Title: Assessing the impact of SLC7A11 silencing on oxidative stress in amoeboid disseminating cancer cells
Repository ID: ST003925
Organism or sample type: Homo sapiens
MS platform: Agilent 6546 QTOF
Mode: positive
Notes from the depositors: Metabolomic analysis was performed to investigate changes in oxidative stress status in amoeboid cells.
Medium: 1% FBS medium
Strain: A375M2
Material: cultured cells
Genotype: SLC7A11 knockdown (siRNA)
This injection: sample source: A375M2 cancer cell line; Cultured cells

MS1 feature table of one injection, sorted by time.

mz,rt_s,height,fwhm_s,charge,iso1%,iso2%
360.198,681,1.7e4,4,-,-,-
1099.476,681,5.8e3,5,-,-,-
1024.607,681,5.8e3,5,-,-,-
295.148,681,5.5e3,19,-,-,-
158.082,682,1.2e4,5,-,-,-
352.123,683,2.5e4,5,1,22,-
132.079,683,2.3e4,5,-,-,-
146.059,683,1.7e4,5,-,-,-
118.064,683,1.5e4,5,-,-,-
144.079,683,1.2e4,4,-,-,-
218.888,683,1.0e4,37,-,-,-
130.064,683,1.0e4,4,-,-,-
143.071,683,8.9e3,4,-,-,-
115.053,683,7.7e3,4,-,-,-
196.915,684,1.3e4,22,-,-,-
242.915,684,1.3e4,14,-,-,-
450.808,684,1.1e4,15,-,-,-
258.880,684,9.9e3,24,-,-,-
588.821,684,9.3e3,120,-,-,-
648.749,684,7.4e3,7,-,-,-
440.857,684,6.7e3,22,-,-,-
374.105,684,6.2e3,4,-,-,-
428.825,685,2.7e4,19,-,-,-
604.787,685,1.0e4,14,-,-,-
352.932,685,8.1e3,11,-,-,-
304.884,685,6.7e3,22,-,-,-
247.103,685,6.0e3,4,-,-,-
434.841,686,2.2e4,17,-,-,-
374.902,686,1.3e4,23,-,-,-
140.949,686,1.3e4,16,-,-,-
372.868,686,1.2e4,13,-,-,-
456.823,686,1.2e4,15,-,-,-
180.061,686,1.0e4,19,-,-,-
626.768,686,8.3e3,21,-,-,-
126.935,686,8.2e3,30,-,-,-
376.891,686,7.7e3,31,-,-,-
118.927,686,7.0e3,35,-,-,-
264.897,686,6.8e3,20,-,-,-
394.849,686,6.2e3,7,-,-,-
410.814,686,6.1e3,19,-,-,-
780.749,686,5.8e3,18,-,-,-
566.841,687,2.1e4,13,-,-,-
136.930,687,8.6e3,28,-,-,-
632.784,687,8.2e3,32,-,-,-
252.863,687,5.7e3,24,-,-,-
102.942,687,5.6e3,28,-,-,-
610.802,688,9.0e3,32,-,-,-
282.890,688,6.7e3,23,-,-,-
418.876,688,6.5e3,117,-,-,-
654.764,688,5.9e3,12,-,-,-
793.952,689,7.0e3,4,-,-,-
229.139,689,5.6e3,8,-,-,-
749.990,690,1.7e4,5,-,-,-
136.041,690,1.4e4,5,-,-,-
596.009,690,1.2e4,6,-,-,-
580.044,690,1.2e4,6,-,-,-
318.109,690,1.1e4,5,-,-,-
536.082,690,1.1e4,5,-,-,-
771.970,690,9.4e3,5,-,-,-
113.070,690,7.5e3,4,-,-,-
444.070,690,6.8e3,5,-,-,-
269.133,690,6.4e3,6,-,-,-
787.936,690,6.4e3,4,-,-,-
381.185,690,5.6e3,6,-,-,-
719.229,691,1.3e4,6,-,-,-
558.056,691,1.0e4,5,-,-,-
374.913,691,8.7e3,28,-,-,-
127.085,691,8.6e3,5,-,-,-
249.155,691,8.0e3,13,-,-,-
445.359,692,2.0e4,5,1,31,-
295.068,692,8.8e3,4,-,-,-
972.119,693,5.4e3,6,-,-,-
146.059,694,2.6e4,5,-,-,-
117.056,694,1.8e4,5,-,-,-
240.147,694,1.8e4,5,-,-,-
115.053,694,1.4e4,4,-,-,-
146.095,694,1.2e4,5,-,-,-
107.048,694,9.6e3,4,-,-,-
142.064,694,6.7e3,4,-,-,-
158.082,695,2.7e4,5,-,-,-
144.079,695,1.8e4,5,-,-,-
104.048,695,1.7e4,5,-,-,-
263.137,695,1.5e4,5,-,-,-
143.072,695,1.4e4,4,-,-,-
505.041,695,1.4e4,5,-,-,-
213.071,695,1.1e4,4,-,-,-
131.048,695,8.3e3,4,-,-,-
129.069,695,6.2e3,4,-,-,-
374.105,695,5.6e3,4,-,-,-
180.063,700,1.2e4,5,-,-,-
275.103,701,2.4e4,6,-,-,-
910.519,702,8.4e3,5,-,-,-
1073.359,702,8.1e3,5,-,-,-
989.111,702,6.5e3,8,-,-,-
845.772,702,5.9e3,5,-,-,-
1071.443,703,1.0e4,14,-,-,-
986.485,703,9.1e3,4,-,-,-
1071.361,703,7.9e3,12,-,-,-
986.400,703,7.5e3,7,-,-,-
1075.694,703,6.9e3,7,-,-,-
986.231,703,6.6e3,7,-,-,-
1071.189,703,5.9e3,14,-,-,-
1077.022,704,7.7e3,6,-,-,-
1075.108,704,6.5e3,9,-,-,-
1168.764,704,6.4e3,11,-,-,-
989.176,704,6.1e3,12,-,-,-
345.185,705,1.1e4,10,-,-,-
1169.032,705,7.1e3,8,-,-,-
200.141,706,2.6e4,5,-,-,-
1071.280,706,1.0e4,7,-,-,-
943.980,706,7.4e3,7,-,-,-
1073.273,706,7.3e3,13,-,-,-
1073.190,706,7.2e3,10,-,-,-
148.110,707,9.7e3,4,-,-,-
922.006,707,7.5e3,11,-,-,-
918.453,707,6.3e3,7,-,-,-
1074.953,707,6.0e3,5,3,113,-
339.204,708,1.5e4,4,-,-,-
443.186,711,8.3e3,5,-,-,-
239.087,712,1.4e4,4,-,-,-
962.709,712,5.6e3,4,-,-,-
134.070,713,1.1e4,5,-,-,-
186.056,714,2.4e4,5,-,-,-
1051.943,715,1.4e4,10,-,-,-
1204.842,715,1.4e4,10,-,-,-
1123.589,715,1.3e4,9,1,107,-
988.931,715,1.2e4,5,-,-,-
1203.768,715,8.9e3,7,-,-,-
1121.722,716,2.8e4,6,-,-,-
1200.271,716,2.8e4,6,-,-,-
1121.854,716,2.7e4,6,1,37,-
1201.844,716,2.6e4,7,-,-,-
1050.364,716,2.5e4,7,-,-,-
1051.801,716,2.5e4,6,1,36,-
1051.739,716,2.5e4,8,1,43,-
1120.522,716,2.5e4,6,1,58,-
1123.253,716,2.4e4,7,1,48,-
1201.917,716,2.4e4,7,1,36,-
1121.988,716,2.2e4,8,1,75,-
1050.241,716,2.2e4,6,-,-,-
1200.130,716,2.1e4,8,-,-,-
1051.674,716,2.1e4,7,1,59,-
1123.317,716,2.1e4,6,1,59,-
1050.553,716,2.1e4,6,1,81,-
1292.525,716,2.0e4,6,-,-,-
1051.616,716,2.0e4,7,1,51,-
1201.699,716,2.0e4,7,-,-,-
1201.626,716,1.8e4,7,2,91,-
1124.521,716,1.8e4,6,-,-,-
1203.412,716,1.8e4,8,-,-,-
1199.910,716,1.7e4,7,2,127,-
1203.341,716,1.7e4,7,-,-,-
1120.591,716,1.7e4,7,1,105,54
1053.177,716,1.7e4,8,-,-,-
1199.987,716,1.7e4,7,2,126,-
1203.124,716,1.7e4,6,2,80,-
1052.986,716,1.7e4,7,-,-,-
1124.654,716,1.7e4,7,-,-,-
1292.365,716,1.6e4,6,-,-,-
1052.925,716,1.6e4,7,2,64,-
991.107,716,1.6e4,7,-,-,-
1120.051,716,1.6e4,7,3,199,-
1203.057,716,1.5e4,8,2,113,-
1201.546,716,1.5e4,6,2,154,-
1294.369,716,1.4e4,10,-,-,-
1200.629,716,1.4e4,7,-,-,-
1202.200,716,1.4e4,7,1,108,-
1294.288,716,1.4e4,6,-,-,-
988.581,716,1.4e4,7,-,-,-
988.759,716,1.3e4,8,1,73,-
1294.214,716,1.3e4,8,-,-,-
989.752,716,1.3e4,6,-,-,-
1124.851,716,1.3e4,6,-,-,-
1295.905,716,1.3e4,4,-,-,-
1050.740,716,1.2e4,8,-,-,-
1294.057,716,1.2e4,5,-,-,-
990.052,716,1.2e4,6,-,-,-
988.871,716,1.2e4,8,-,-,-
1134.912,716,1.2e4,8,-,-,-
1136.180,716,1.2e4,7,-,-,-
1122.780,716,1.2e4,10,3,194,-
1053.362,716,1.1e4,8,-,-,-
1054.545,716,1.1e4,8,1,72,-
1133.451,716,1.1e4,6,-,-,-
1122.703,716,1.1e4,12,-,-,-
1202.145,716,1.1e4,8,-,-,-
1122.186,716,1.1e4,7,-,-,-
1134.853,716,1.0e4,6,-,-,-
992.401,716,1.0e4,7,-,-,-
1066.606,716,1.0e4,6,-,-,-
1136.248,716,1.0e4,5,-,-,-
1122.325,716,1.0e4,6,-,-,-
1215.770,716,1.0e4,7,-,-,-
1295.750,716,1.0e4,5,-,-,-
1204.621,716,1.0e4,6,2,113,-
1062.796,716,1.0e4,6,-,-,-
1125.712,716,9.8e3,10,-,-,-
1051.426,716,9.6e3,9,2,177,-
1202.276,716,9.3e3,7,-,-,-
990.993,716,8.9e3,6,-,-,-
991.043,716,8.7e3,6,-,-,-
1064.113,716,8.6e3,6,-,-,-
1052.109,716,8.6e3,4,2,119,-
1065.170,716,8.5e3,8,-,-,-
1214.480,716,8.4e3,4,-,-,-
1055.863,716,8.3e3,5,-,-,-
1217.691,716,8.2e3,7,-,-,-
1126.262,716,8.2e3,9,-,-,-
1133.650,716,8.0e3,6,-,-,-
1125.784,716,7.6e3,5,-,-,-
1139.167,716,7.4e3,6,-,-,-
1131.918,716,7.3e3,7,-,-,-
1120.192,717,2.9e4,7,-,-,-
1201.988,717,2.7e4,7,1,38,-
1200.344,717,2.7e4,7,-,-,-
1200.203,717,2.6e4,8,-,-,-
1050.303,717,2.4e4,6,-,-,-
1121.655,717,2.4e4,7,-,-,-
1121.920,717,2.4e4,8,1,55,-
1053.115,717,2.2e4,5,-,-,-
1120.121,717,2.2e4,6,3,116,-
1201.770,717,2.2e4,6,-,-,-
1122.054,717,2.1e4,6,1,88,-
1050.490,717,2.1e4,7,1,66,-
1203.270,717,2.1e4,7,-,-,-
1123.387,717,2.1e4,6,1,60,-
1050.177,717,2.1e4,6,2,66,-
1200.055,717,2.0e4,8,2,105,-
1200.362,717,2.0e4,7,-,-,-
1051.481,717,2.0e4,6,2,87,-
1051.865,717,1.9e4,7,1,61,-
1292.445,717,1.9e4,8,-,-,-
989.931,717,1.8e4,8,1,43,-
1292.598,717,1.7e4,7,-,-,-
1053.236,717,1.7e4,4,1,75,-
1054.484,717,1.6e4,7,-,-,-
1292.682,717,1.5e4,7,-,-,-
1052.053,717,1.5e4,5,1,101,-
988.639,717,1.5e4,7,-,-,-
988.813,717,1.4e4,6,1,74,-
989.872,717,1.4e4,9,-,-,-
1292.383,717,1.4e4,6,-,-,-
1294.135,717,1.4e4,7,-,-,-
1292.754,717,1.4e4,7,-,-,-
1121.451,717,1.4e4,4,3,216,-
991.291,717,1.3e4,6,-,-,-
1201.561,717,1.3e4,10,2,175,-
1054.297,717,1.3e4,6,-,-,-
1054.360,717,1.3e4,6,-,-,-
1204.909,717,1.2e4,7,-,-,-
1214.411,717,1.2e4,7,-,-,-
1295.827,717,1.2e4,5,-,-,-
991.341,717,1.2e4,6,-,-,-
1215.909,717,1.2e4,8,-,-,-
1204.773,717,1.2e4,7,2,73,-
1119.980,717,1.2e4,8,3,234,-
1050.117,717,1.1e4,8,2,183,-
1134.983,717,1.1e4,6,-,-,-
988.466,717,1.1e4,7,-,-,-
1133.519,717,1.1e4,6,1,64,-
1204.981,717,1.1e4,8,-,-,-
1063.915,717,1.1e4,6,-,-,-
1203.696,717,1.1e4,10,-,-,-
1122.841,717,1.1e4,7,3,191,-
1124.984,717,1.1e4,5,-,-,-
990.106,717,1.1e4,5,-,-,-
1200.700,717,1.1e4,4,-,-,-
1124.916,717,9.9e3,8,1,91,-
1216.125,717,9.8e3,6,-,-,-
1204.558,717,9.4e3,6,2,128,-
1137.511,717,9.4e3,7,-,-,-
1120.000,717,9.4e3,6,3,298,-
1295.977,717,9.3e3,7,-,-,-
1062.673,717,9.3e3,6,-,-,-
1296.058,717,9.3e3,8,-,-,-
1065.544,717,8.9e3,7,-,-,-
1294.230,717,8.7e3,10,-,-,-
1293.980,717,8.7e3,7,-,-,-
990.285,717,8.6e3,8,-,-,-
1217.626,717,8.3e3,5,-,-,-
1295.671,717,8.2e3,5,-,-,-
1124.108,717,8.0e3,8,3,180,-
1062.554,717,7.7e3,7,-,-,-
988.698,718,1.8e4,6,-,-,-
1203.137,718,1.4e4,8,3,112,-
991.229,718,1.3e4,5,-,-,-
1215.840,718,1.3e4,6,-,-,-
1054.607,718,1.2e4,10,-,-,-
991.165,718,1.1e4,8,-,-,-
1400.318,718,1.1e4,5,-,-,-
1134.718,718,1.1e4,14,-,-,-
1131.984,718,1.0e4,8,-,-,-
1292.294,718,1.0e4,6,-,-,-
1135.119,718,9.2e3,7,-,-,-
1130.186,718,8.9e3,10,-,-,-
1126.043,718,8.6e3,7,-,-,-
1136.454,718,8.2e3,7,-,-,-
1054.730,718,6.7e3,9,-,-,-
244.154,719,2.5e4,4,-,-,-
1063.797,719,9.5e3,10,-,-,-
1053.309,719,7.7e3,7,-,-,-
1209.273,720,8.8e3,4,-,-,-
1128.725,720,8.0e3,8,-,-,-
1050.623,721,8.5e3,4,-,-,-
1212.410,721,8.0e3,6,-,-,-
1130.060,721,6.7e3,8,-,-,-
279.117,722,1.2e4,6,-,-,-
443.185,722,8.6e3,9,-,-,-
1200.291,723,7.6e3,8,-,-,-
335.094,724,2.3e4,5,-,-,-
103.053,724,2.1e4,5,-,-,-
104.048,724,1.8e4,5,-,-,-
130.064,724,1.6e4,6,-,-,-
146.095,724,1.3e4,4,-,-,-
505.039,724,1.1e4,4,-,-,-
428.824,724,1.1e4,23,-,-,-
117.056,724,1.1e4,4,-,-,-
263.136,724,9.9e3,4,-,-,-
374.902,725,6.0e3,13,-,-,-
198.938,726,8.2e3,23,-,-,-
298.867,726,5.9e3,12,-,-,-
180.928,731,9.4e3,19,-,-,-
954.963,731,8.4e3,10,-,-,-
881.430,731,6.8e3,8,-,-,-
818.469,731,5.6e3,6,-,-,-
331.205,732,2.0e4,11,-,-,-
881.591,732,8.4e3,5,-,-,-
818.548,732,6.9e3,5,-,-,-
881.511,732,6.8e3,4,-,-,-
1087.623,734,5.8e3,9,-,-,-
1041.506,734,5.7e3,6,-,-,-
328.328,735,2.0e4,5,-,-,-
934.761,735,1.2e4,10,-,-,-
949.983,735,9.5e3,5,-,-,-
868.073,735,9.0e3,4,-,-,-
934.837,735,8.6e3,14,-,-,-
1104.807,735,7.7e3,6,-,-,-
936.294,735,7.3e3,10,-,-,-
936.451,735,7.2e3,6,-,-,-
1012.404,735,7.1e3,7,-,-,-
810.395,735,7.0e3,8,-,-,-
936.217,735,6.5e3,9,-,-,-
1012.496,736,8.3e3,5,-,-,-
1104.623,736,8.0e3,8,-,-,-
1012.819,736,6.6e3,9,-,-,-
934.911,737,1.2e4,10,-,-,-
868.209,737,1.1e4,7,-,-,-
936.375,737,9.9e3,10,-,-,-
867.990,737,7.8e3,8,-,-,-
936.603,737,6.6e3,7,-,-,-
916.527,738,1.4e4,7,-,-,-
1082.801,738,1.3e4,8,-,-,-
982.319,738,1.1e4,4,-,-,-
1012.566,738,9.8e3,11,-,-,-
982.234,738,8.1e3,5,-,-,-
1012.648,738,7.7e3,10,-,-,-
1104.710,738,7.3e3,5,-,-,-
982.403,738,7.1e3,6,-,-,-
934.674,738,6.8e3,8,-,-,-
935.062,738,6.3e3,9,-,-,-
916.449,739,1.7e4,6,-,-,-
992.652,739,1.7e4,7,-,-,-
992.573,739,1.6e4,8,2,90,-
916.375,739,1.5e4,7,-,-,-
916.298,739,1.4e4,6,-,-,-
916.607,739,1.3e4,7,-,-,-
1082.985,739,1.3e4,6,-,-,-
1083.163,739,1.0e4,5,-,-,-
994.662,739,1.0e4,4,-,-,-
916.758,739,1.0e4,7,-,-,-
916.223,739,9.5e3,5,-,-,-
994.736,739,9.1e3,6,-,-,-
1191.080,739,9.0e3,4,-,-,-
1083.264,739,8.8e3,4,-,-,-
850.995,739,8.7e3,6,-,-,-
851.205,739,8.5e3,5,-,-,-
907.059,739,8.5e3,5,-,-,-
1104.355,739,7.3e3,8,-,-,-
936.679,739,6.7e3,7,-,-,-
1071.343,739,6.0e3,6,-,-,-
944.371,739,5.5e3,9,-,-,-
992.906,740,1.4e4,8,-,-,-
1082.894,740,1.3e4,6,-,-,-
916.682,740,1.2e4,5,-,-,-
1082.709,740,1.2e4,6,-,-,-
851.136,740,1.1e4,5,-,-,-
850.921,740,1.1e4,5,-,-,-
1083.078,740,1.1e4,7,-,-,-
1082.622,740,1.1e4,6,-,-,-
918.219,740,1.0e4,4,-,-,-
994.489,740,1.0e4,5,-,-,-
851.062,740,9.4e3,6,-,-,-
852.779,740,8.6e3,5,-,-,-
934.993,740,8.4e3,9,-,-,-
916.140,740,8.1e3,4,-,-,-
992.401,740,8.1e3,6,3,244,-
852.706,740,7.9e3,7,-,-,-
919.912,740,7.8e3,5,-,-,-
922.000,740,6.5e3,12,-,-,-
377.214,741,2.7e4,5,-,-,-
